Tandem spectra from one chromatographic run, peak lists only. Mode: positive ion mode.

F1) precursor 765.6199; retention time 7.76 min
small (0-10%) | 185.0754, 186.0771, 378.2955, 379.2833, 380.2861, 382.2985, 383.3025, 404.3119, 405.3051, 406.3261, 407.1765, 409.3194, 763.5107
medium (10-50%) | 184.0734, 381.2951, 408.3148
large (50-100%) | 407.3110

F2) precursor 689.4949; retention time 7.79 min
small (0-10%) | 177.1519, 185.0755, 194.1533, 252.1596, 313.2679, 317.1989, 330.2371, 331.2310, 333.2454, 335.2208, 341.3071, 348.2552, 351.2104, 353.2339, 381.2224, 381.2933, 391.2471, 392.2403, 404.2755, 410.2610, 422.2939, 685.4617, 687.2911
medium (10-50%) | 184.0738, 409.2556, 686.4720, 687.4741
large (50-100%) | 689.4968

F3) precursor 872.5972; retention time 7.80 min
small (0-10%) | 146.9807, 341.3066, 392.3167, 463.2742, 464.2845, 489.3088, 503.2915, 503.3715, 504.3788, 514.3806, 516.3356, 517.3834, 529.2488, 676.4415, 687.5139, 815.4210, 815.5291, 869.6124, 870.5273, 870.5615, 870.6224
medium (10-50%) | 184.0737, 690.5353, 691.5382, 814.5292, 872.6013
large (50-100%) | 689.5333, 813.5253

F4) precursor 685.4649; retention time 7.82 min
small (0-10%) | 177.1466, 184.0753, 301.2128, 313.2688, 317.2103, 318.2118, 325.1995, 327.2262, 328.2240, 330.2358, 335.2168, 341.3018, 349.2043, 351.2078, 353.1914, 353.2654, 373.2322, 391.2466, 403.2130, 404.2798, 409.2542, 422.2840, 545.3402, 682.4564, 682.4980, 683.3712
medium (10-50%) | 683.4553
large (50-100%) | 685.4633

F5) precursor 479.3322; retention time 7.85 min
small (0-10%) | 95.0815, 138.0910, 161.0538, 166.0346, 175.0895, 195.0951, 198.0898, 249.2645, 275.2380, 306.3139, 313.2520, 337.2746, 346.1733, 392.3296, 400.3637, 418.3311, 433.2230, 435.3167, 437.2965, 439.3136, 460.3669, 476.3206, 477.3023
medium (10-50%) | 341.2964, 476.4241, 477.3695, 477.4280
large (50-100%) | 479.3332

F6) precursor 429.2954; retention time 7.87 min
small (0-10%) | 99.0471, 103.0509, 111.0869, 120.0834, 123.1235, 131.0533, 135.0755, 137.1177, 145.1014, 149.0537, 166.0453, 166.0806, 173.1222, 175.0754, 179.0992, 184.0733, 251.0874, 412.3383, 427.2706, 427.3476
large (50-100%) | 429.2954

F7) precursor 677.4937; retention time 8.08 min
small (0-10%) | 185.0781, 311.2575, 365.2006, 367.2437, 368.2501, 369.2207, 395.2411, 423.2686, 424.2676, 505.3468, 506.3515, 507.3695, 577.4025, 647.4863, 663.4839, 674.5016, 675.4710
medium (10-50%) | 184.0738
large (50-100%) | 677.4936

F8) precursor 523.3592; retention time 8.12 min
small (0-10%) | 98.9885, 104.1094, 123.1192, 124.9960, 125.1212, 191.1156, 208.0965, 210.1139, 211.0918, 211.1278, 239.2304, 245.1271, 250.2509, 258.1068, 265.1408, 266.1448, 267.1177, 314.2749, 339.2746, 341.3095, 480.3246, 520.3626, 521.1881
medium (10-50%) | 184.0729, 209.1113, 313.2722, 523.3583
large (50-100%) | 521.3765

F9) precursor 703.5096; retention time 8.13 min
small (0-10%) | 124.9970, 185.0759, 337.2664, 368.2469, 381.2964, 423.2688, 424.2744, 531.3536, 603.4319, 673.5064, 700.4518, 701.4860
medium (10-50%) | 184.0731, 367.2430
large (50-100%) | 703.5089

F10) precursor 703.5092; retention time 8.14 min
small (0-10%) | 185.0776, 337.2705, 351.2494, 367.2434, 368.2434, 381.2903, 423.2697, 424.2741, 531.3585, 603.4276, 645.4766, 673.4966, 700.4755, 701.4886, 701.5616
medium (10-50%) | 184.0733
large (50-100%) | 703.5092

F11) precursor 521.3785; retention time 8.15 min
small (0-10%) | 104.1070, 123.1139, 147.1141, 171.0497, 185.0702, 199.1144, 207.0970, 208.1042, 210.1296, 211.1021, 220.0446, 220.1210, 235.0573, 250.2570, 263.1232, 265.1240, 265.1530, 266.1344, 267.1212, 313.2681, 314.2736, 341.2983, 504.4081, 518.3838
medium (10-50%) | 184.0737, 209.1128, 519.3654
large (50-100%) | 521.3787

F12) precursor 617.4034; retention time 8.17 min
small (0-10%) | 119.0884, 121.0991, 149.1269, 163.1076, 195.0998, 273.1869, 280.1251, 281.1361, 286.1772, 287.1859, 288.1995, 333.2014, 335.1537, 335.2210, 336.1551, 337.1564, 339.2837, 340.2736, 378.2245, 389.2261, 540.0131, 558.0167, 575.3587, 614.4005, 614.4576
medium (10-50%) | 279.1163, 615.4521
large (50-100%) | 617.4008

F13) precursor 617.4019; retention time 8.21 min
small (0-10%) | 109.0990, 133.1040, 145.1032, 163.1166, 196.1009, 273.1840, 281.1414, 289.9442, 297.1731, 299.1968, 313.2690, 333.2039, 337.2238, 347.2177, 347.2932, 365.2328, 575.3644, 601.4228, 602.4824, 614.4188, 615.3608
medium (10-50%) | 195.0976, 279.1155, 335.1816, 336.2225
large (50-100%) | 335.2161, 615.4606, 617.4015

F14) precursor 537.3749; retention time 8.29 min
small (0-10%) | 103.0783, 117.0889, 149.1353, 163.1505, 177.1045, 205.1311, 221.1149, 222.1229, 223.1295, 225.1044, 256.2620, 265.2711, 271.1784, 279.1665, 281.1351, 283.2819, 289.2652, 311.2902, 312.2866, 313.2750, 495.3133, 534.2816, 535.2814
medium (10-50%) | 264.2684, 534.3835, 535.3949, 537.3773
large (50-100%) | 271.2614

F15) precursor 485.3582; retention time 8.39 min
small (0-10%) | 95.0829, 105.0639, 107.0907, 109.1023, 110.1051, 120.0818, 121.1037, 123.1219, 133.1015, 149.1288, 151.0806, 156.0968, 165.1321, 173.1239, 179.1434, 184.0781, 219.0604, 221.0897, 229.0993, 229.1427, 313.2712, 314.2740, 467.3641, 468.3700, 469.3728, 483.1841
large (50-100%) | 483.3420, 485.3574

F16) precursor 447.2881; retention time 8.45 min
small (0-10%) | 112.0304, 113.0211, 125.0425, 128.0653, 129.0525, 135.0786, 170.0706, 171.0692, 191.0498, 192.0573, 445.2288
medium (10-50%) | 127.0575, 169.0684, 445.3244
large (50-100%) | 111.0268, 447.2880

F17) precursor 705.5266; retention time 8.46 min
small (0-10%) | 184.0718, 339.2880, 367.2448, 368.2451, 423.1924, 423.2695, 424.2729, 533.3794, 671.4868, 675.5213, 702.4692, 702.5002, 703.3630, 703.4985
large (50-100%) | 705.5255

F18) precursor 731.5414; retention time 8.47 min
small (0-10%) | 124.9997, 185.0774, 195.1008, 265.2574, 282.2722, 313.2844, 335.2263, 337.2745, 395.2179, 396.2847, 413.2090, 413.2622, 451.2993, 452.3043, 531.3804, 591.5140, 647.4887, 663.4548, 671.4888, 673.4950, 727.4630, 728.5013, 728.5865, 728.6338, 729.5073
medium (10-50%) | 395.2723
large (50-100%) | 184.0733, 731.5403

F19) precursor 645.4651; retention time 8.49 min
small (0-10%) | 175.1488, 229.1437, 230.1225, 263.2378, 265.1025, 288.1942, 290.1928, 307.1851, 313.2706, 333.1451, 334.2091, 337.2322, 339.2951, 363.2060, 365.2225, 389.2276, 391.2492, 507.3717, 603.3926, 630.4995, 642.4515, 642.4958, 642.5463, 643.3438
medium (10-50%) | 333.2040, 335.2157, 643.4564
large (50-100%) | 645.4661

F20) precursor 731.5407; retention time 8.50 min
small (0-10%) | 151.0814, 185.0716, 282.2767, 301.1472, 341.3052, 367.2538, 383.3366, 393.2260, 396.2754, 413.2744, 422.2273, 449.2564, 451.3002, 452.3070, 479.3413, 531.3613, 671.4766, 672.4927, 673.5244, 713.5004, 716.4971, 727.4909, 728.4824, 728.5202
medium (10-50%) | 395.2650, 729.5244
large (50-100%) | 184.0739, 731.5432

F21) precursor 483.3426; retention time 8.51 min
small (0-10%) | 109.1030, 173.0575, 191.0680, 202.0236, 218.0529, 220.0336, 235.0563, 236.2344, 243.0638, 264.2272, 264.2665, 265.2725, 282.2757, 438.3398, 439.3408, 465.3307, 466.3391, 468.1638, 470.3232
medium (10-50%) | 217.0463, 437.3366, 468.3194, 469.3234
large (50-100%) | 483.3415

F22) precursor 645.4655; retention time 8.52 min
small (0-10%) | 121.1029, 133.1044, 230.1124, 230.1275, 265.1108, 279.1208, 286.1791, 307.1886, 313.2730, 314.2788, 334.2085, 336.2136, 337.2331, 389.1899, 389.2331, 391.1953, 391.2472, 393.2595, 505.3209, 507.3759, 603.3889, 630.4996, 642.4102, 642.4483
medium (10-50%) | 333.2009, 335.2163, 643.4535
large (50-100%) | 645.4690

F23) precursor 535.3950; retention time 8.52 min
small (0-10%) | 95.0911, 107.0892, 109.1047, 119.0868, 121.1010, 149.1181, 164.0788, 173.1201, 177.0809, 180.1051, 193.0768, 194.9926, 195.0859, 198.0789, 208.1747, 220.0780, 250.1376, 250.2479, 251.1224, 252.2618, 273.2006, 282.2833, 341.2848, 532.3611, 532.4032
medium (10-50%) | 264.2695, 533.4001
large (50-100%) | 535.3934

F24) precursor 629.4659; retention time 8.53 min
small (0-10%) | 109.1012, 131.0831, 147.1133, 151.1102, 177.1594, 221.1147, 230.1223, 231.1294, 262.1842, 273.1399, 303.2038, 317.2049, 328.1963, 329.1967, 347.1728, 350.2414, 355.1826, 374.1964, 489.3085, 596.4213, 612.4312, 626.4313
medium (10-50%) | 313.1785, 349.2317, 373.1953, 595.4258, 611.4257
large (50-100%) | 627.4552

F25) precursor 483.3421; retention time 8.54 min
small (0-10%) | 95.0859, 173.0596, 191.0661, 201.1020, 202.0246, 218.0501, 220.0353, 236.0531, 243.0209, 243.0639, 244.0686, 264.2573, 336.3624, 438.3377, 439.3474, 465.3277, 466.3405, 467.3984, 468.1502, 469.2215, 470.3236, 481.3624
medium (10-50%) | 217.0462, 235.0565, 437.3371, 468.3196, 469.3226
large (50-100%) | 483.3424

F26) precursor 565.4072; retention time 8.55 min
small (0-10%) | 133.1020, 158.9619, 175.1447, 205.1476, 205.1668, 226.9476, 236.1623, 237.0973, 254.1437, 284.2970, 309.1531, 311.2906, 326.2242, 333.3231, 524.3630, 532.4178, 547.4377, 550.4202, 562.4095
medium (10-50%) | 233.1662, 253.1389, 283.2574, 313.2681, 325.2128, 523.3597, 563.3887, 563.4231
large (50-100%) | 565.4002

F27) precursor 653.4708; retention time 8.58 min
small (0-10%) | 123.1135, 139.1122, 191.1447, 247.1283, 263.1302, 275.1953, 299.1782, 313.2790, 314.2631, 317.1951, 318.2063, 320.2314, 322.1992, 322.2374, 335.2621, 337.2361, 338.2111, 341.3097, 349.2310, 377.2441, 467.3745, 495.4120, 633.4183, 649.5008
medium (10-50%) | 373.1938, 650.4974, 651.4916
large (50-100%) | 653.4731

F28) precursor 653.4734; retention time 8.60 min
small (0-10%) | 107.0880, 137.0981, 147.1119, 173.1194, 185.1303, 205.0816, 213.1635, 229.1326, 277.2194, 313.2787, 317.2156, 319.2173, 329.1721, 337.2179, 337.2646, 341.2845, 353.2609, 367.2754, 371.2262, 373.2018, 467.3597, 633.4611, 635.4261, 649.4780, 651.5414
medium (10-50%) | 650.4990, 651.4518
large (50-100%) | 653.4743

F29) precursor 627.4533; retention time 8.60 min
small (0-10%) | 221.1124, 249.1446, 263.1755, 269.1519, 277.2183, 293.1721, 313.1781, 313.2724, 317.1974, 328.1971, 329.2058, 350.2440, 371.2171, 373.1506, 373.1999, 457.3213, 595.3678, 596.4337, 597.4278, 598.4554, 624.0306, 624.4717, 625.3653
medium (10-50%) | 262.1804, 349.2278, 595.4280, 625.4401
large (50-100%) | 627.4521

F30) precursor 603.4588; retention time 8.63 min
small (0-10%) | 95.0833, 139.1109, 145.1010, 147.1159, 148.1309, 151.0746, 177.1217, 179.1446, 192.1463, 227.1311, 234.1518, 249.1283, 255.1779, 291.1879, 313.2761, 317.2040, 319.2053, 320.2000, 320.2267, 347.2186, 349.2339, 350.2519, 375.2479, 600.3787, 600.4551, 601.2540
medium (10-50%) | 601.4401
large (50-100%) | 603.4537

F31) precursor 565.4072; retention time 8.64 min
small (0-10%) | 121.0996, 133.1057, 149.1321, 177.1447, 199.1402, 201.1581, 205.1311, 205.1710, 233.2263, 235.1714, 253.1413, 261.2135, 265.2724, 309.2035, 311.2939, 314.2495, 314.2731, 342.3075, 507.4029, 562.4240
medium (10-50%) | 225.1078, 264.2635, 269.1720, 284.2930, 285.2365, 313.2720, 563.4035
large (50-100%) | 565.4066

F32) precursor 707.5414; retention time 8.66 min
small (0-10%) | 184.0732, 313.2725, 395.2753, 396.2793, 451.3026, 452.3039, 507.3624, 508.3685, 607.4502, 647.4723, 649.5001, 704.5141, 704.5964, 705.4055, 705.5272, 705.6047
large (50-100%) | 707.5421

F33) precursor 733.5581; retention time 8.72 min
small (0-10%) | 164.0099, 185.0733, 238.2509, 250.2543, 264.2672, 313.2730, 314.2722, 339.2854, 393.2325, 395.1661, 396.2764, 451.3022, 452.3126, 532.5042, 533.3660, 534.3838, 573.4705, 595.4630, 633.4634, 673.4635, 673.5052, 675.5200, 729.5197, 730.5090, 731.5349
medium (10-50%) | 184.0747, 395.2727
large (50-100%) | 733.5580

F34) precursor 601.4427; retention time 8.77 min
small (0-10%) | 119.0873, 151.1092, 165.1317, 177.1299, 179.1471, 191.1376, 263.1539, 265.1667, 273.1744, 275.2019, 277.1997, 285.2455, 293.2112, 299.1969, 313.2739, 318.2104, 319.2148, 345.1974, 347.2142, 349.2348, 373.2306, 374.1812, 374.2393, 599.3348, 599.4119, 599.4561
medium (10-50%) | 317.2054
large (50-100%) | 601.4393

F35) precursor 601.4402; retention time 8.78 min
small (0-10%) | 95.0840, 109.1008, 135.0659, 151.1098, 165.1297, 177.1234, 179.1443, 263.1645, 275.2011, 277.1976, 277.2186, 285.2412, 289.1802, 299.1915, 313.2667, 318.2128, 342.2084, 345.1954, 347.2213, 349.2058, 349.2423, 373.2328, 374.2346, 531.3938, 598.4696, 599.4311
medium (10-50%) | 317.2079
large (50-100%) | 601.4412

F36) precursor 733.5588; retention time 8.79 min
small (0-10%) | 164.0051, 185.0752, 250.2532, 339.2073, 364.2572, 367.2471, 393.2328, 395.1956, 395.2715, 396.2794, 403.2782, 423.2761, 451.2920, 452.3118, 533.3692, 573.4835, 595.4769, 675.5156, 693.4467, 713.4810, 729.5245, 730.4336, 730.5200, 731.3866, 731.4503
medium (10-50%) | 184.0732, 731.5350
large (50-100%) | 733.5545

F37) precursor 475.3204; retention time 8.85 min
small (0-10%) | 113.0209, 121.0720, 123.0801, 128.0605, 135.0010, 190.0568, 191.1582, 201.0927, 217.1190, 270.9693, 373.3116, 388.3471, 433.3297, 441.3298, 457.3596, 458.3202, 473.2760
medium (10-50%) | 127.0569, 169.0688, 191.0526, 473.3071
large (50-100%) | 111.0287, 473.3657, 475.3175

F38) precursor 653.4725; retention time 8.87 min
small (0-10%) | 263.1301, 318.1675, 318.2119, 337.2650, 339.2494, 359.2556, 369.2042, 373.2308, 374.2325, 494.3521, 595.4385, 637.4426, 649.4905, 650.4923, 651.5088
medium (10-50%) | 317.2065
large (50-100%) | 653.4727

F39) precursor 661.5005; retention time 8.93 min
small (0-10%) | 289.1508, 290.1697, 304.1849, 313.2765, 323.1728, 323.2200, 347.2251, 349.2362, 350.2334, 351.2468, 352.2582, 378.2344, 379.2390, 380.2464, 396.2466, 405.2573, 407.2800, 409.2927, 629.4592, 630.5149, 643.4373, 644.4456, 657.4230, 658.3242, 659.2693
medium (10-50%) | 658.5015, 659.4799
large (50-100%) | 661.5004

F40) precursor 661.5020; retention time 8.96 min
small (0-10%) | 109.1030, 179.1391, 239.2439, 304.1861, 319.2229, 323.2169, 347.2139, 349.2357, 350.2297, 351.2479, 375.2435, 376.2572, 379.2487, 403.2425, 404.2488, 404.2693, 405.2471, 407.2693, 408.2734, 591.4318, 630.5068, 641.4786, 643.4550, 657.4401, 657.4901
medium (10-50%) | 658.5100
large (50-100%) | 659.4865, 661.5001

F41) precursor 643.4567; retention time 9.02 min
small (0-10%) | 123.1159, 149.1346, 179.1260, 199.1416, 207.1418, 208.1279, 219.0240, 263.1265, 299.2027, 313.2802, 333.2040, 339.2825, 355.1825, 387.1560, 389.2234, 445.2986, 507.4036, 576.4905, 578.4816, 625.3945, 626.4633, 641.3988
medium (10-50%) | 387.2146, 388.2139, 578.5219, 625.4369, 641.4800
large (50-100%) | 643.4540

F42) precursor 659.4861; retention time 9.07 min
small (0-10%) | 207.1436, 237.1469, 263.1681, 313.2714, 319.2234, 321.2202, 339.2894, 347.1050, 348.2082, 349.2279, 375.1798, 375.2507, 376.2513, 377.2255, 377.2632, 401.2768, 403.2414, 405.2649, 479.3054, 501.3302, 655.4824, 656.3303, 656.3914, 657.3078
medium (10-50%) | 347.2167
large (50-100%) | 656.4976, 657.5034, 659.4859

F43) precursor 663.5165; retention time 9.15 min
small (0-10%) | 264.2646, 313.2539, 313.2849, 347.2293, 349.2305, 350.2379, 351.2478, 352.2511, 379.2350, 379.2684, 405.2467, 406.2533, 407.2727, 408.2734, 631.4967, 659.4670, 660.4944, 661.3394
medium (10-50%) | 661.4967
large (50-100%) | 663.5142

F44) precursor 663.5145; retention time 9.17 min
small (0-10%) | 264.2684, 313.2780, 339.2914, 349.2358, 352.2505, 379.2464, 379.2845, 407.2744, 631.4979, 660.5056, 661.5027
medium (10-50%) | 351.2491
large (50-100%) | 663.5149

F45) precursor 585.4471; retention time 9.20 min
small (0-10%) | 119.0762, 121.1021, 175.1451, 301.2924, 303.2287, 583.4368
large (50-100%) | 585.4470

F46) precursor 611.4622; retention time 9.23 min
small (0-10%) | 109.1084, 149.0966, 161.1386, 163.1434, 165.0895, 165.1668, 169.1591, 169.2016, 175.0792, 177.1583, 183.1376, 209.1266, 251.2412, 271.2079, 279.2264, 280.2324, 314.2846, 353.2738, 355.1874, 355.2371, 356.1734, 357.1992, 591.4962, 592.4891, 609.4152, 609.4797
medium (10-50%) | 313.2683
large (50-100%) | 611.4617

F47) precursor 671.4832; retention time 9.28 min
small (0-10%) | 107.0878, 126.0992, 151.1116, 205.0856, 219.1001, 219.1311, 221.0969, 263.1226, 335.2110, 355.1931, 374.1999, 387.2154, 397.2311, 398.2222, 416.2426, 417.2627, 418.2628, 473.3601, 531.3541, 633.5042, 652.4431, 654.4680, 669.4528
medium (10-50%) | 373.1992, 415.2445, 653.4709, 669.5007
large (50-100%) | 671.4843

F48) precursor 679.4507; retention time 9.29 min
small (0-10%) | 121.1025, 173.0909, 264.2655, 313.2596, 335.2180, 336.2088, 343.2199, 369.2077, 369.2486, 379.1852, 392.2460, 394.2426, 399.2469, 588.3770, 612.3997, 613.4408, 613.4778, 658.5189, 663.5042, 675.5092, 676.4004, 677.3976
medium (10-50%) | 391.2460, 611.3647, 676.5179
large (50-100%) | 611.4655, 612.4622, 677.5177

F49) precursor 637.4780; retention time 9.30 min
small (0-10%) | 95.0836, 109.1044, 149.1320, 161.1299, 173.1295, 183.1398, 191.1486, 230.1179, 264.2539, 301.2163, 313.2718, 321.2447, 337.2709, 339.2876, 340.2939, 349.2332, 355.1829, 355.2199, 359.2648, 363.2909, 431.3027, 457.3342, 607.4516, 633.4877, 634.4306, 634.5077, 635.4812
large (50-100%) | 637.4794

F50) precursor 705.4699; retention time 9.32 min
small (0-10%) | 125.0044, 161.1399, 179.1035, 184.0097, 185.0752, 186.0655, 210.1089, 323.1825, 325.2092, 341.3101, 343.2006, 363.2426, 435.2158, 637.2931, 638.3450, 639.4319, 639.4782, 673.4962, 674.4819, 702.4530, 702.5417, 703.3368, 703.3937, 703.4441, 703.5377
medium (10-50%) | 638.4832
large (50-100%) | 184.0727, 637.4801

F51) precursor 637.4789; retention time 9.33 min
small (0-10%) | 149.1281, 165.1308, 178.1304, 189.1270, 214.0892, 230.1234, 264.2677, 275.2072, 282.2804, 301.2186, 303.2248, 313.2747, 335.2522, 337.2717, 339.2895, 350.2337, 351.2241, 355.2125, 357.2429, 358.2350, 359.2541, 360.2570, 363.2821, 385.2685, 633.5211, 634.5035, 635.4786
large (50-100%) | 637.4774

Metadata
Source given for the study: animalia
Mass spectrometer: maXis
Preparation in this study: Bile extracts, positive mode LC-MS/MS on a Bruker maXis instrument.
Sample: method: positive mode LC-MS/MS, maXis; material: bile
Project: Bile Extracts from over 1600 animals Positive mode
